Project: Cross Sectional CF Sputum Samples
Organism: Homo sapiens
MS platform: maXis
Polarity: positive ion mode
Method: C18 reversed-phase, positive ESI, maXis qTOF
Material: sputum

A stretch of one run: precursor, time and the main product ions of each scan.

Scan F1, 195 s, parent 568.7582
279.118 (1000)
336.144 (485)
136.045 (372)
280.121 (304)
155.054 (264)
337.143 (113)
127.055 (99)
182.055 (98)
230.098 (92)
374.198 (88)
211.128 (83)
233.109 (82)
226.096 (81)
387.187 (70)
319.657 (69)
469.238 (68)
82.042 (66)
365.175 (65)
519.234 (64)
455.158 (63)
504.240 (62)
194.080 (61)
278.125 (60)
178.058 (59)
478.722 (59)
129.049 (58)
216.075 (58)
504.326 (58)
184.110 (57)
197.080 (57)
390.651 (57)
453.009 (57)
401.189 (54)
413.165 (54)
401.667 (53)
526.190 (53)

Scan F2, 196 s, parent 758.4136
187.086 (1000)
288.140 (287)
401.235 (179)
658.349 (165)
279.118 (150)
524.298 (140)
742.429 (130)
636.323 (90)
481.286 (83)
665.862 (83)
78.065 (77)
447.222 (75)
614.862 (75)
544.786 (73)
155.057 (69)
437.210 (69)
478.069 (68)
559.284 (68)
448.085 (66)
520.299 (66)
580.299 (64)
659.351 (63)
338.184 (62)
280.131 (61)
636.968 (61)
254.058 (59)
562.295 (59)
392.177 (58)
188.093 (57)
341.172 (57)
553.259 (57)
178.005 (56)
254.134 (54)
569.091 (53)
658.852 (53)
221.978 (52)

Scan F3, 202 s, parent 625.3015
279.119 (1000)
336.143 (497)
280.121 (196)
623.305 (184)
136.045 (143)
155.055 (129)
625.301 (126)
337.141 (118)
472.250 (105)
616.793 (102)
531.299 (92)
127.055 (89)
338.147 (88)
622.030 (86)
263.125 (84)
534.768 (83)
409.289 (73)
464.754 (72)
439.245 (71)
520.755 (71)
623.796 (68)
110.037 (67)
467.303 (67)
334.178 (63)
443.719 (63)
444.217 (63)
472.744 (63)
234.115 (62)
404.700 (62)
621.800 (62)
165.027 (61)
190.195 (61)
622.864 (61)
172.082 (60)
161.019 (59)
212.128 (59)

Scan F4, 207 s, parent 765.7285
229.135 (1000)
355.148 (232)
583.302 (195)
230.139 (175)
227.087 (114)
359.159 (101)
376.198 (95)
724.724 (93)
340.203 (86)
357.200 (86)
584.317 (82)
214.142 (81)
159.082 (80)
758.386 (78)
299.075 (77)
186.050 (76)
763.460 (76)
124.057 (74)
279.104 (74)
387.976 (73)
430.245 (73)
706.881 (72)
116.060 (70)
142.932 (70)
161.024 (69)
403.270 (68)
439.087 (68)
678.219 (68)
86.056 (67)
254.033 (66)
487.201 (66)
138.033 (65)
345.244 (65)
477.222 (65)
587.287 (65)
169.105 (64)

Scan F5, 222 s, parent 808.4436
330.153 (1000)
590.315 (954)
477.231 (718)
374.229 (574)
459.219 (521)
572.306 (457)
703.399 (419)
562.323 (406)
233.149 (388)
243.114 (386)
562.315 (383)
120.051 (381)
591.322 (378)
199.157 (373)
573.311 (371)
478.234 (358)
449.237 (312)
461.269 (302)
705.430 (289)
556.340 (279)
425.222 (277)
261.144 (271)
219.113 (261)
808.439 (259)
503.298 (256)
262.140 (251)
329.204 (246)
294.134 (228)
348.184 (221)
480.282 (218)
592.328 (218)
450.236 (213)
398.213 (201)
458.235 (201)
228.191 (198)
86.061 (193)

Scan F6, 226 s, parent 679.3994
348.178 (1000)
201.102 (597)
461.265 (508)
120.048 (480)
462.269 (329)
173.105 (232)
261.142 (230)
233.149 (193)
349.182 (181)
345.177 (165)
333.677 (156)
303.152 (152)
205.064 (148)
416.239 (144)
252.151 (142)
187.030 (132)
202.105 (130)
268.180 (130)
574.350 (130)
146.032 (126)
332.199 (125)
113.054 (123)
204.066 (121)
219.114 (121)
337.081 (121)
174.894 (119)
350.175 (119)
184.045 (117)
558.381 (115)
280.075 (113)
305.865 (111)
375.204 (111)
374.242 (109)
411.209 (109)
129.077 (107)
183.089 (107)

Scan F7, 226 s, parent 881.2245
279.119 (1000)
173.068 (760)
230.093 (543)
537.270 (265)
107.025 (222)
878.435 (206)
682.380 (201)
274.793 (186)
843.464 (183)
366.123 (170)
401.212 (165)
292.146 (163)
331.166 (161)
536.766 (158)
474.239 (156)
615.340 (154)
451.225 (149)
231.089 (145)
609.285 (145)
781.383 (145)
326.680 (143)
395.720 (140)
827.482 (140)
455.229 (138)
634.282 (134)
729.893 (134)
120.057 (131)
274.078 (131)
450.719 (131)
490.291 (131)
682.866 (131)
877.461 (131)
512.768 (129)
819.939 (129)
367.134 (124)
659.858 (124)

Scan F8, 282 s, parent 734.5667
184.050 (1000)
524.261 (193)
209.087 (179)
134.973 (172)
301.169 (170)
337.195 (158)
187.953 (154)
387.232 (151)
157.998 (145)
344.159 (145)
343.897 (142)
352.892 (142)
213.061 (138)
513.758 (133)
595.201 (133)
85.010 (131)
734.575 (131)
505.930 (128)
205.110 (124)
244.115 (124)
185.054 (122)
235.090 (122)
478.774 (122)
517.243 (122)
230.099 (119)
198.834 (117)
256.848 (117)
341.115 (117)
252.859 (115)
342.218 (115)
226.066 (112)
176.048 (110)
339.008 (110)
169.018 (108)
351.172 (108)
407.260 (108)

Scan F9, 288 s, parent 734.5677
184.051 (1000)
288.275 (200)
149.053 (138)
391.843 (138)
225.102 (134)
203.930 (130)
196.018 (127)
150.987 (125)
446.218 (125)
403.226 (123)
140.037 (119)
445.249 (119)
184.008 (117)
131.047 (111)
275.087 (111)
357.872 (111)
129.070 (109)
136.047 (109)
241.044 (109)
580.980 (109)
291.220 (107)
186.085 (106)
339.271 (104)
393.162 (102)
431.192 (102)
459.229 (102)
441.707 (100)
450.951 (100)
466.805 (100)
500.233 (100)
540.345 (98)
156.052 (92)
339.136 (92)
437.206 (90)
588.513 (90)
697.457 (90)

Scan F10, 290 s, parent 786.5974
184.050 (1000)
185.058 (163)
603.529 (148)
217.064 (137)
605.544 (132)
684.436 (120)
176.811 (119)
375.223 (116)
551.343 (107)
116.107 (104)
129.073 (99)
166.899 (97)
292.915 (94)
316.668 (93)
400.874 (93)
475.200 (91)
146.958 (87)
150.982 (87)
185.903 (87)
191.040 (84)
471.041 (84)
507.120 (84)
522.360 (84)
703.139 (84)
499.778 (82)
438.109 (81)
786.586 (78)
110.043 (76)
159.165 (76)
186.106 (76)
340.084 (76)
443.133 (76)
237.106 (75)
275.021 (75)
281.154 (75)
120.057 (73)

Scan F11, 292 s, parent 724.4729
437.185 (1000)
438.188 (569)
310.258 (148)
184.052 (114)
721.257 (98)
439.196 (96)
287.159 (89)
262.854 (88)
309.205 (88)
104.034 (87)
140.120 (87)
311.273 (87)
440.200 (85)
425.132 (82)
435.251 (80)
547.746 (75)
145.974 (74)
309.027 (74)
123.084 (73)
296.266 (72)
399.967 (72)
396.900 (68)
136.047 (67)
200.098 (65)
255.985 (65)
285.004 (65)
616.367 (65)
419.214 (64)
381.002 (62)
264.106 (60)
400.448 (60)
251.028 (59)
393.205 (59)
403.913 (59)
97.028 (58)
420.297 (58)

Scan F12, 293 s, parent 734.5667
184.050 (1000)
337.092 (166)
229.099 (116)
535.260 (106)
419.238 (100)
213.084 (92)
227.102 (83)
243.113 (81)
351.161 (81)
342.994 (77)
557.259 (77)
192.977 (75)
461.896 (75)
568.233 (75)
175.031 (74)
422.223 (74)
84.044 (73)
99.078 (73)
233.061 (71)
593.055 (70)
112.055 (69)
313.256 (69)
337.147 (69)
515.052 (67)
86.062 (66)
478.195 (65)
134.982 (63)
185.056 (63)
267.045 (63)
295.305 (63)
309.922 (63)
451.183 (63)
264.943 (62)
288.277 (62)
636.051 (61)
657.078 (61)
